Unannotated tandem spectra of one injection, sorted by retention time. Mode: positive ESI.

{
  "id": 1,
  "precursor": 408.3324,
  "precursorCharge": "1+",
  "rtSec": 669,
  "peaks": [[85.1014, 8], [87.0442, 4], [89.0598, 14], [117.0547, 100], [161.0810, 3], [163.0967, 6], [223.1180, 15], [257.2476, 3]]
}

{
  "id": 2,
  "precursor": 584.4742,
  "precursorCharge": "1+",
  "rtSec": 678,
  "peaks": [[85.1013, 18], [87.0442, 6], [89.0598, 100], [97.1012, 5], [117.0912, 6], [133.0860, 58], [177.1123, 19], [285.2790, 8], [371.2281, 6], [567.4465, 8]]
}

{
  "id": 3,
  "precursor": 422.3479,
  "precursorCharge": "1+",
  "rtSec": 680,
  "peaks": [[85.1013, 6], [87.0442, 6], [89.0598, 13], [117.0547, 100], [163.0967, 6], [223.1180, 19]]
}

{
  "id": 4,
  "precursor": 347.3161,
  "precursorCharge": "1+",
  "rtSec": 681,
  "peaks": [[85.1014, 16], [89.0599, 100], [107.0703, 5], [133.0861, 21], [151.0967, 34]]
}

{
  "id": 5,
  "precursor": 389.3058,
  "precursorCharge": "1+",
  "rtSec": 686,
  "peaks": [[81.0701, 10], [95.0857, 16], [107.0857, 12], [119.0857, 10], [121.1013, 10], [133.1013, 10], [161.1327, 11], [191.1433, 10], [339.2686, 17], [357.2796, 100]]
}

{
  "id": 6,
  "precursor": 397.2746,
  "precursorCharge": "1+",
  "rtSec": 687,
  "peaks": [[81.0701, 20], [95.0856, 21], [109.1012, 15], [319.2416, 16], [323.2378, 13], [337.2527, 41], [365.2481, 100], [379.2618, 20], [379.3024, 14], [383.2584, 15]]
}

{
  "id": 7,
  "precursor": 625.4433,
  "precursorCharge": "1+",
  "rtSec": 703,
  "peaks": [[81.0701, 17], [95.0857, 25], [109.1013, 26], [155.1066, 23], [165.1643, 14], [183.1745, 17], [293.2473, 28], [316.1757, 44], [362.3058, 20], [608.4160, 100]]
}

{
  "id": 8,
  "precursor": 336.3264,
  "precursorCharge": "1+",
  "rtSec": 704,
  "peaks": [[81.0701, 92], [83.0858, 64], [95.0857, 100], [97.1013, 54], [109.1013, 77], [121.1013, 43], [123.1169, 32], [301.2890, 58], [319.2999, 88], [336.3270, 45]]
}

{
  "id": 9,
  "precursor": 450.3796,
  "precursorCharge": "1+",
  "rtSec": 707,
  "peaks": [[85.1014, 7], [87.0443, 7], [89.0598, 10], [103.0755, 3], [117.0547, 100], [163.0967, 8], [223.1180, 22]]
}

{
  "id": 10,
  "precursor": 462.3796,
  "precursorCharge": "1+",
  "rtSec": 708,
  "peaks": [[83.0858, 7], [85.0650, 6], [109.1012, 4], [111.1170, 100], [123.1169, 10], [141.1275, 21], [199.1695, 25]]
}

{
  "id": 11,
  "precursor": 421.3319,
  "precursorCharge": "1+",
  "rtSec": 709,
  "peaks": [[81.0701, 8], [93.0700, 7], [95.0855, 11], [107.0855, 10], [109.1013, 8], [121.1013, 6], [135.0807, 15], [157.0862, 10], [177.1274, 18], [389.3054, 100]]
}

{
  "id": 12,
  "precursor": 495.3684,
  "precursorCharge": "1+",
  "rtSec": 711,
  "peaks": [[81.0702, 30], [95.0857, 29], [303.2678, 60], [361.2734, 33], [363.2902, 100], [385.3106, 28], [399.3260, 45], [427.3218, 24], [445.3315, 34], [477.3588, 38]]
}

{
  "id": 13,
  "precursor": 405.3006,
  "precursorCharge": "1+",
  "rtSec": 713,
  "peaks": [[81.0701, 28], [95.0856, 30], [163.1486, 36], [173.1328, 23], [177.1275, 24], [191.1069, 54], [203.1430, 24], [259.1905, 60], [289.2167, 100], [373.2748, 91]]
}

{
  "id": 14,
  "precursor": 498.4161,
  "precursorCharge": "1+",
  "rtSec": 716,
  "peaks": [[81.0702, 54], [93.0701, 55], [95.0857, 48], [97.1014, 40], [109.1013, 57], [123.1170, 48], [133.1014, 100], [151.1120, 67], [245.2266, 39], [481.3899, 58]]
}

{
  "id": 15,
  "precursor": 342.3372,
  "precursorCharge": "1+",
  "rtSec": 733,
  "peaks": [[118.0864, 85], [342.3377, 100]]
}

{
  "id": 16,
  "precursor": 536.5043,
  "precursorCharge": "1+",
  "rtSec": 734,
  "peaks": [[80.0498, 12], [81.0700, 8], [93.0701, 9], [94.0652, 52], [96.0808, 7], [119.0857, 7], [133.1012, 7], [262.2532, 100], [280.2637, 26], [518.4922, 6]]
}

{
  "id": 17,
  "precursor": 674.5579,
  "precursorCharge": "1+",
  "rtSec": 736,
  "peaks": [[81.0702, 16], [95.0858, 19], [113.0962, 22], [121.1015, 17], [147.1170, 14], [165.1274, 19], [277.2162, 79], [295.2270, 65], [309.2424, 100], [327.2526, 18]]
}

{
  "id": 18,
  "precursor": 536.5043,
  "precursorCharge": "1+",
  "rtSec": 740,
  "peaks": [[80.0499, 8], [81.0702, 6], [91.0542, 6], [94.0653, 42], [95.0857, 6], [96.0810, 5], [119.0855, 5], [262.2530, 100], [280.2635, 22], [518.4943, 6]]
}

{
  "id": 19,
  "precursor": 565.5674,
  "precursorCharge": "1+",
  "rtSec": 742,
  "peaks": [[281.2952, 28], [282.2792, 98], [299.3056, 21], [309.3264, 30], [310.3104, 100], [327.3372, 17], [565.5667, 13]]
}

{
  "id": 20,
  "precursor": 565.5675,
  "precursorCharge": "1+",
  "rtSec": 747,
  "peaks": [[281.2952, 31], [282.2792, 100], [299.3056, 21], [309.3262, 29], [310.3104, 100], [327.3372, 21], [565.5667, 13]]
}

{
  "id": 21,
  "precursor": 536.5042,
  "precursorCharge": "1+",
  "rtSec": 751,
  "peaks": [[80.0498, 10], [81.0702, 7], [82.0653, 6], [94.0653, 40], [95.0855, 6], [119.0855, 6], [133.1014, 6], [262.2531, 100], [280.2638, 24], [518.4907, 9]]
}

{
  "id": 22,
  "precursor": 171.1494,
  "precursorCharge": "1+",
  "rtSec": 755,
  "peaks": [[83.0859, 11], [89.0711, 76], [171.1494, 100]]
}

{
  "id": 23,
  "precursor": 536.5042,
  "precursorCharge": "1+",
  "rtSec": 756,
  "peaks": [[80.0497, 12], [81.0701, 6], [82.0653, 6], [91.0540, 6], [94.0652, 44], [119.0855, 7], [133.1014, 7], [262.2530, 100], [280.2634, 24], [518.4944, 7]]
}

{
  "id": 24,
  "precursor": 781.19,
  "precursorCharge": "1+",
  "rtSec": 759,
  "peaks": [[91.0575, 24], [287.0073, 9], [299.0598, 8], [300.0616, 7], [301.0589, 11], [356.0713, 7], [357.0691, 13], [358.0689, 9], [361.0269, 8], [781.1888, 100]]
}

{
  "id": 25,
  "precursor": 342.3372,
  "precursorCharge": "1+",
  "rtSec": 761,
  "peaks": [[118.0864, 83], [342.3373, 100]]
}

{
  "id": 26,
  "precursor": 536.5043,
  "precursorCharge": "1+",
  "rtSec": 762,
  "peaks": [[80.0497, 7], [81.0700, 6], [93.0700, 6], [94.0653, 40], [95.0855, 5], [96.0809, 6], [133.1013, 5], [262.2532, 100], [280.2636, 26], [518.4951, 9]]
}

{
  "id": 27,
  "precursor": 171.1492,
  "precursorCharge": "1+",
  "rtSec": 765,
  "peaks": [[83.0858, 12], [89.0711, 69], [100.1121, 2], [171.1494, 100]]
}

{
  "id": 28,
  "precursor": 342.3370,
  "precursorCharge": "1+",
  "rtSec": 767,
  "peaks": [[118.0864, 90], [342.3378, 100]]
}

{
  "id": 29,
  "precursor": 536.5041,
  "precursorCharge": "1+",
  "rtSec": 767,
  "peaks": [[80.0498, 9], [81.0701, 8], [93.0701, 5], [94.0652, 42], [95.0856, 6], [96.0808, 8], [119.0856, 7], [262.2532, 100], [280.2635, 25], [518.4938, 8]]
}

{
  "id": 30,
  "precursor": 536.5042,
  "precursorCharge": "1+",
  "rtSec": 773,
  "peaks": [[80.0497, 11], [82.0653, 6], [91.0543, 6], [93.0700, 8], [94.0652, 48], [96.0808, 6], [119.0857, 6], [262.2531, 100], [280.2638, 27], [518.4940, 9]]
}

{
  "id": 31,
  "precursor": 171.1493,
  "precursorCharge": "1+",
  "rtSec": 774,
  "peaks": [[83.0857, 10], [89.0711, 65], [171.1494, 100]]
}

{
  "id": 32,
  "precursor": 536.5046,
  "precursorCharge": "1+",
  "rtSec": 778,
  "peaks": [[79.0546, 5], [80.0498, 11], [82.0655, 5], [93.0702, 5], [94.0653, 44], [95.0858, 6], [96.0811, 5], [262.2532, 100], [280.2639, 25], [518.4944, 7]]
}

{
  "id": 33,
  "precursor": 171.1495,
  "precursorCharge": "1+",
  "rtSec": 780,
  "peaks": [[83.0858, 11], [89.0712, 76], [171.1494, 100]]
}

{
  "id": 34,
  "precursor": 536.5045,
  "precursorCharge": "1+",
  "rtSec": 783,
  "peaks": [[80.0498, 10], [81.0701, 6], [82.0654, 5], [94.0652, 42], [95.0856, 5], [96.0809, 6], [119.0857, 5], [262.2531, 100], [280.2635, 28], [518.4951, 7]]
}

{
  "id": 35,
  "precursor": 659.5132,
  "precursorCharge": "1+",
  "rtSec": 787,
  "peaks": [[79.0544, 8], [81.0701, 12], [83.0857, 8], [91.0544, 10], [95.0856, 15], [119.0857, 10], [262.2532, 72], [280.2637, 33], [500.4833, 83], [518.4938, 100]]
}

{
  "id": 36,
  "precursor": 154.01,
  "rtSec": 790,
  "peaks": [[84.9599, 100], [89.0022, 23], [90.0008, 53], [99.0062, 29], [101.0113, 52], [102.9702, 30], [112.9668, 88], [113.9638, 22], [130.9776, 34], [130.9891, 30]]
}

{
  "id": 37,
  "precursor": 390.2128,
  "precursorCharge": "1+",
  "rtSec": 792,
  "peaks": [[83.0493, 7], [101.0599, 12], [111.0442, 40], [129.0547, 19], [147.0656, 5], [169.0861, 16], [187.0967, 93], [227.1282, 12], [245.1385, 7], [373.1863, 100]]
}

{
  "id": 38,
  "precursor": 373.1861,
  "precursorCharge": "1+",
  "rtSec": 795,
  "peaks": [[83.0494, 16], [101.0599, 24], [111.0442, 65], [129.0548, 31], [147.0655, 10], [169.0866, 20], [187.0967, 100], [227.1285, 11], [245.1387, 3], [373.1886, 37]]
}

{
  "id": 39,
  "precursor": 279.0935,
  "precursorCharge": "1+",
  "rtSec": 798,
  "peaks": [[80.9482, 4], [84.9599, 2], [149.0237, 12], [177.0905, 1], [215.1060, 2], [219.0575, 21], [223.0751, 1], [237.9088, 5], [255.8793, 2], [279.0935, 100]]
}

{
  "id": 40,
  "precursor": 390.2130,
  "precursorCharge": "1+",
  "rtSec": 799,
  "peaks": [[83.0493, 8], [101.0599, 15], [111.0442, 43], [129.0547, 23], [147.0652, 6], [169.0863, 17], [187.0968, 100], [227.1279, 11], [245.1379, 8], [373.1864, 100]]
}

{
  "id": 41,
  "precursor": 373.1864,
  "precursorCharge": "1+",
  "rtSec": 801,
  "peaks": [[83.0494, 10], [101.0598, 23], [111.0442, 62], [129.0547, 27], [147.0654, 8], [169.0862, 16], [187.0968, 100], [227.1282, 9], [245.1378, 6], [373.1880, 33]]
}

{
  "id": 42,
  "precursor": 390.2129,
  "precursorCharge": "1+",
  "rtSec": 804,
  "peaks": [[83.0494, 6], [101.0599, 13], [111.0442, 43], [129.0548, 20], [147.0656, 5], [169.0864, 16], [187.0968, 88], [227.1280, 10], [245.1390, 6], [373.1866, 100]]
}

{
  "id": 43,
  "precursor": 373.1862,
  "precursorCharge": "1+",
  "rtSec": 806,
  "peaks": [[83.0494, 18], [101.0598, 29], [111.0442, 70], [129.0548, 32], [147.0651, 8], [169.0861, 16], [187.0968, 100], [227.1282, 10], [245.1389, 8], [373.1880, 33]]
}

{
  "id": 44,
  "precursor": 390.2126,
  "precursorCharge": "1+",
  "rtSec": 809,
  "peaks": [[83.0494, 6], [101.0598, 12], [111.0442, 39], [129.0546, 18], [147.0652, 4], [169.0863, 15], [187.0968, 85], [227.1279, 11], [245.1389, 7], [373.1864, 100]]
}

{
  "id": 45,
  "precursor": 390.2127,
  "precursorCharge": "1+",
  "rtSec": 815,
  "peaks": [[83.0494, 9], [101.0598, 9], [111.0441, 37], [129.0548, 18], [169.0863, 13], [187.0967, 90], [227.1277, 11], [245.1387, 6], [373.1864, 100]]
}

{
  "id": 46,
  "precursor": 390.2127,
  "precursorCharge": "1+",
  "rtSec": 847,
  "peaks": [[83.0494, 5], [101.0599, 17], [111.0442, 49], [123.0803, 4], [129.0549, 27], [169.0859, 15], [187.0968, 100], [227.1279, 10], [245.1393, 10], [373.1868, 51]]
}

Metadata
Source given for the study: environmental samples
Mass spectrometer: Q Exactive
Study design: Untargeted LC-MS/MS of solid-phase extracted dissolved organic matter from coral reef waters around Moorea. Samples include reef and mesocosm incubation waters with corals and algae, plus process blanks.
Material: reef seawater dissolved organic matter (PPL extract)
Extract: solid-phase extraction (PPL)
Setting: coral reef, Moorea
Title: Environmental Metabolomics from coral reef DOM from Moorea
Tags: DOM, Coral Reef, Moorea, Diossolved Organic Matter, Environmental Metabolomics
